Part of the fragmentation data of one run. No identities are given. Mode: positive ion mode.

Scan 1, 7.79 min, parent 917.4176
mass/charge,Abundance
890.368,100
184.073,50
188.091,50
229.117,50
303.141,50
318.149,50
319.145,50
428.075,50
446.178,50
576.198,50
613.180,50
628.122,50
663.212,50
671.288,50
673.289,50
718.332,50
746.285,50
751.241,50

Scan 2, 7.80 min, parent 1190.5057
mass/charge,Abundance
1190.501,100
917.440,19
890.070,13
810.207,6
836.403,6
837.232,6
870.417,6
878.807,6
879.407,6
915.237,6
916.930,6
917.628,6
917.768,6
917.981,6
1022.357,6
1044.451,6
1155.288,6
1173.404,6

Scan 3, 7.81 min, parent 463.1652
mass/charge,Abundance
102.052,100
187.071,100
237.158,100
342.027,100
73.051,67
147.070,67
170.048,67
205.083,67
217.072,67
241.083,67
245.077,67
259.094,67
430.089,67
445.107,67
70.071,33
72.080,33
84.053,33
112.060,33

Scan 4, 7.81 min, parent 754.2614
mass/charge,Abundance
611.146,100
305.087,38
419.115,38
235.081,25
287.070,25
356.062,25
490.225,25
75.045,13
111.055,13
177.041,13
209.091,13
217.057,13
292.101,13
317.070,13
323.093,13
383.102,13
410.164,13
534.232,13

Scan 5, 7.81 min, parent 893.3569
mass/charge,Abundance
188.095,100
170.083,80
204.084,40
335.149,40
551.210,40
731.247,40
738.290,40
754.248,40
159.068,20
219.102,20
305.087,20
319.145,20
323.149,20
334.157,20
364.104,20
381.187,20
533.168,20
543.199,20

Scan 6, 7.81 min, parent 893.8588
mass/charge,Abundance
188.095,100
893.855,51
130.090,34
147.065,34
170.077,34
189.094,34
551.196,34
552.206,34
613.201,34
738.275,34
739.268,34
173.052,17
184.073,17
232.109,17
323.164,17
334.164,17
439.165,17
533.197,17

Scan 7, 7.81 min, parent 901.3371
mass/charge,Abundance
222.095,100
384.148,63
866.279,50
188.091,38
546.186,38
772.098,38
790.117,38
884.294,38
192.074,25
204.086,25
334.154,25
366.137,25
391.162,25
612.115,25
690.236,25
893.393,25
893.767,25
894.326,25

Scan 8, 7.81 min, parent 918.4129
mass/charge,Abundance
918.419,100
901.328,75
838.342,50
884.331,50
900.881,50
901.885,50
86.099,25
170.083,25
188.089,25
204.090,25
366.142,25
384.154,25
421.137,25
423.178,25
451.182,25
452.137,25
526.256,25
546.209,25

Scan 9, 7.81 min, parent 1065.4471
mass/charge,Abundance
918.330,100
893.444,67
901.168,67
86.097,33
100.126,33
184.079,33
204.086,33
205.085,33
319.147,33
504.159,33
563.858,33
660.424,33
683.221,33
803.381,33
870.284,33
882.222,33
887.749,33
893.162,33

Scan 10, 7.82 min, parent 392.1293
mass/charge,Abundance
149.025,100
213.095,67
217.083,67
84.046,33
102.059,33
134.050,33
148.062,33
167.107,33
180.061,33
181.062,33
199.080,33
240.126,33
241.085,33
245.073,33
70.037,29
72.083,29
75.051,29
85.039,29

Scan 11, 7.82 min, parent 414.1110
mass/charge,Abundance
202.071,100
70.070,33
136.062,33
144.084,33
154.043,33
195.075,33
198.141,33
222.095,33
244.049,33
255.146,33
265.114,33
285.121,33
299.081,33
316.165,33
327.138,33
334.185,33
379.138,33
392.216,33

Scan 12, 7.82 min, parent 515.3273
mass/charge,Abundance
515.321,100
310.189,27
44.052,13
70.071,13
86.100,13
116.071,13
169.091,13
184.071,13
239.119,13
242.175,13
270.158,13
326.137,13
332.100,13
350.173,13
354.224,13
355.116,13
369.225,13
412.193,13

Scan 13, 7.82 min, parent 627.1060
mass/charge,Abundance
258.107,100
136.064,75
259.094,75
453.094,75
609.102,75
126.053,50
161.055,50
291.045,50
303.041,50
345.043,50
393.066,50
516.199,50
517.202,50
534.204,50
59.063,25
70.062,25
81.038,25
173.059,25

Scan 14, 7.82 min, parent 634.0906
mass/charge,Abundance
300.042,100
130.087,75
453.073,75
627.231,75
100.116,50
120.070,50
144.106,50
241.081,50
521.220,50
70.075,25
86.100,25
102.057,25
138.025,25
168.060,25
187.077,25
204.088,25
213.140,25
231.014,25

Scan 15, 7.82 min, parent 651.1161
mass/charge,Abundance
300.042,100
598.065,63
138.023,50
97.031,25
184.027,25
394.044,25
440.061,25
476.070,25
616.072,25
634.247,25
120.016,13
141.027,13
177.090,13
284.052,13
299.030,13
342.035,13
343.130,13
359.094,13

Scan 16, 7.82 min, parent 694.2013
mass/charge,Abundance
173.046,100
163.061,16
300.039,16
127.038,11
339.079,11
440.040,11
650.312,11
650.821,11
145.042,5
204.088,5
217.076,5
259.096,5
321.084,5
324.130,5
377.152,5
482.166,5
500.164,5
548.261,5

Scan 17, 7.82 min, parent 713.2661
mass/charge,Abundance
173.043,100
188.093,100
651.650,100
74.066,50
138.054,50
163.062,50
218.069,50
588.208,50
594.307,50
616.306,50
693.860,50
694.252,50
694.396,50
694.737,50
695.171,50
695.326,50
171.933,43
185.131,43

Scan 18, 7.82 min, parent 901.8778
mass/charge,Abundance
222.099,100
188.089,67
204.090,67
366.142,67
483.056,67
546.193,67
547.209,67
708.240,67
713.211,67
713.320,67
884.320,67
70.068,33
147.062,33
168.064,33
201.080,33
205.085,33
363.099,33
373.161,33

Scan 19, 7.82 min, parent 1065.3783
mass/charge,Abundance
1065.374,100
901.903,60
1047.343,60
385.157,40
98.065,20
144.105,20
275.111,20
373.134,20
451.161,20
561.185,20
597.278,20
694.330,20
713.302,20
786.779,20
822.243,20
879.354,20
883.275,20
885.302,20

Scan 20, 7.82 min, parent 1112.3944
mass/charge,Abundance
1112.387,100
1064.929,35
1065.475,35
1094.411,35
216.113,18
616.163,18
710.336,18
902.059,18
902.443,18
934.275,18
1065.209,18
1065.856,18
1090.444,18
1095.480,18
1103.392,18
887.281,15
888.901,15
889.945,15

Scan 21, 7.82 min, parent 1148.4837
mass/charge,Abundance
1112.406,100
1112.556,100
100.112,67
126.051,33
1039.435,33
1065.415,33
1068.394,33
1087.138,33
1103.780,33
1112.035,33
1112.209,33
1112.710,33
1112.888,33
1126.256,33
1138.883,33
1144.510,33
1005.114,29
1020.422,29

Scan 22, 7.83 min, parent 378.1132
mass/charge,Abundance
86.093,100
252.131,100
349.188,100
70.068,50
88.041,50
102.059,50
129.022,50
213.119,50
217.080,50
245.081,50
251.030,50
333.215,50
57.075,43
60.062,43
84.083,43
95.011,43
98.071,43
120.112,43

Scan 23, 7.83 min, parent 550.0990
mass/charge,Abundance
357.038,100
491.060,100
532.091,100
136.064,67
194.068,67
221.082,67
295.108,67
317.050,67
350.728,67
378.184,67
528.179,67
550.098,67
135.059,33
141.026,33
147.070,33
176.065,33
181.005,33
187.067,33

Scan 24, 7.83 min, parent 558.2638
mass/charge,Abundance
415.243,100
200.047,67
460.175,67
498.198,67
70.065,33
126.059,33
204.086,33
282.101,33
357.028,33
397.219,33
402.166,33
471.161,33
522.295,33
526.259,33
532.081,33
540.249,33
541.235,33
550.085,33

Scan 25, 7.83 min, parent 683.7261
mass/charge,Abundance
429.081,100
325.115,31
355.068,31
163.059,20
221.084,20
341.014,20
489.041,20
204.096,10
281.035,10
295.096,10
460.157,10
491.134,10
540.239,10
558.313,10
563.068,10
631.285,10
469.220,9
469.972,9

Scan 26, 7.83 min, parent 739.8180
mass/charge,Abundance
202.071,100
297.101,100
415.165,100
433.163,100
577.264,100
668.764,100
684.272,100
163.061,50
173.079,50
204.096,50
220.076,50
221.086,50
303.156,50
319.132,50
355.073,50
383.130,50
429.061,50
434.170,50

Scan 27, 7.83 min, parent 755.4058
mass/charge,Abundance
755.395,100
601.234,13
740.216,13
72.086,7
86.095,7
169.100,7
186.086,7
204.092,7
213.119,7
231.136,7
232.117,7
245.077,7
289.138,7
297.094,7
433.149,7
435.178,7
579.197,7
711.186,7

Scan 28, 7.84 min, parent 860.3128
mass/charge,Abundance
204.088,100
436.140,49
755.372,49
425.178,37
755.241,37
755.828,37
601.733,24
838.367,24
222.097,12
232.115,12
324.175,12
325.115,12
447.197,12
456.213,12
485.127,12
601.234,12
602.230,12
621.252,12

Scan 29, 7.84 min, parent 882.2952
mass/charge,Abundance
650.240,100
204.086,43
436.146,29
838.277,29
860.095,29
860.289,29
860.478,29
860.721,29
860.944,29
864.271,29
126.053,14
186.077,14
245.112,14
306.155,14
425.161,14
573.233,14
615.231,14
617.213,14

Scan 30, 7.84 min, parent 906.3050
mass/charge,Abundance
429.075,100
650.240,100
860.095,100
882.089,100
882.423,100
888.365,100
168.062,50
405.185,50
588.037,50
725.343,50
726.285,50
755.801,50
757.714,50
787.256,50
829.322,50
831.399,50
860.392,50
860.557,50

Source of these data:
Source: Haliotis discus hannai
Mass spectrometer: ABI Sciex 5600 TripleTOF
Study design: Juvenile Pacific abalone were acclimated at 10 °C or 30 °C for 62 days, then exposed to acute 31 °C heat stress. Hepatopancreas metabolomes were compared before and after heat exposure to study metabolic adaptation to heat.
Material: hepatopancreas
Treatment: 31 °C acute heat for 3 hours
Method: positive ion mode, HILIC
Acclimation: 30 °C for 62 days
This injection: heat exposure: group H exposure to 31°C for 3hours
Title: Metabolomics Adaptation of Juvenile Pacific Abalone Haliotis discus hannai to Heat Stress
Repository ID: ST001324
